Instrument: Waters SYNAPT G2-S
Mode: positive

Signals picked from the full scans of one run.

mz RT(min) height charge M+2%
136.075 0.14 3.7e2 - -
168.113 0.17 3.5e2 - -
177.091 0.21 3.1e2 - -
190.945 0.21 2.6e2 - -
193.108 0.23 4.0e2 - -
457.288 0.24 3.8e2 - -
300.874 0.24 3.6e2 - -
171.150 0.26 1.1e3 - -
355.069 0.26 5.6e2 - -
145.035 0.29 1.8e3 - -
132.004 0.29 7.8e2 - -
104.009 0.31 7.9e3 - -
106.005 0.31 7.8e3 - -
147.031 0.31 4.6e3 - -
181.986 0.31 4.4e3 - -
214.917 0.33 1.3e4 - -
158.096 0.33 7.7e3 - -
229.141 0.33 7.1e3 - -
550.342 0.33 4.8e3 1 -
307.096 0.33 4.6e3 1 -
194.935 0.33 4.0e3 - -
489.290 0.33 3.5e3 - -
506.316 0.33 3.5e3 - -
192.940 0.33 3.3e3 - -
219.047 0.33 2.4e3 - -
399.122 0.33 2.2e3 - -
244.918 0.33 2.0e3 - -
427.118 0.33 1.5e3 - -
270.917 0.33 1.4e3 - -
473.263 0.36 1.1e4 1 -
520.331 0.36 8.1e3 1 -
526.394 0.36 7.6e3 1 -
230.890 0.36 7.3e3 - -
620.509 0.36 6.8e3 1 -
84.960 0.36 6.7e3 - -
316.929 0.36 5.1e3 - -
638.394 0.36 5.1e3 1 -
702.498 0.36 4.9e3 1 -
594.368 0.36 4.8e3 1 -
327.201 0.36 4.7e3 - -
682.420 0.36 4.6e3 1 -
652.409 0.36 4.4e3 1 -
482.368 0.36 4.3e3 - -
726.446 0.36 3.9e3 1 -
721.505 0.36 3.6e3 - -
445.264 0.36 3.4e3 - -
533.316 0.36 3.4e3 1 -
577.342 0.36 3.2e3 1 -
440.210 0.36 2.6e3 - -
621.368 0.36 2.6e3 1 -
770.472 0.36 2.6e3 1 -
467.245 0.36 2.6e3 - -
401.237 0.36 2.5e3 - -
283.174 0.36 2.5e3 - -
696.435 0.36 2.5e3 - -
836.593 0.36 2.5e3 1 -
590.424 0.36 2.4e3 - -
441.318 0.36 2.4e3 - -
483.370 0.36 2.3e3 - -
637.468 0.36 2.3e3 - -
678.477 0.36 2.3e3 - -
665.392 0.36 2.2e3 - -
533.340 0.36 2.2e3 - -
593.440 0.36 2.1e3 - -
440.357 0.36 2.1e3 - -
282.904 0.36 2.1e3 - -
186.900 0.36 1.9e3 - -
511.326 0.36 1.9e3 - -
462.291 0.36 1.9e3 - -
250.178 0.36 1.8e3 - -
423.219 0.36 1.8e3 - -
681.491 0.36 1.7e3 - -
480.799 0.36 1.7e3 - -
170.928 0.36 1.6e3 - -
489.312 0.36 1.6e3 - -
436.774 0.36 1.6e3 - -
421.253 0.36 1.5e3 - -
226.180 0.36 1.5e3 - -
266.172 0.36 1.5e3 - -
876.623 0.36 1.5e3 - -
347.121 0.36 1.4e3 - -
920.649 0.36 1.4e3 - -
471.338 0.36 1.3e3 - -
790.552 0.36 1.2e3 - -
549.414 0.36 1.2e3 - -
230.248 0.36 1.1e3 - -
840.290 0.36 1.1e3 - -
307.128 0.38 2.4e5 1 2
403.183 0.38 2.2e5 1 3
279.096 0.38 2.0e5 1 3
419.157 0.38 1.1e5 1 11
288.289 0.38 5.9e4 1 3
415.211 0.38 4.9e4 1 6
228.268 0.38 4.7e4 1 -
256.300 0.38 3.1e4 1 -
316.321 0.38 2.9e4 1 -
219.076 0.38 2.9e4 1 -
275.102 0.38 2.6e4 1 4
119.086 0.38 2.1e4 1 -
261.087 0.38 2.1e4 1 -
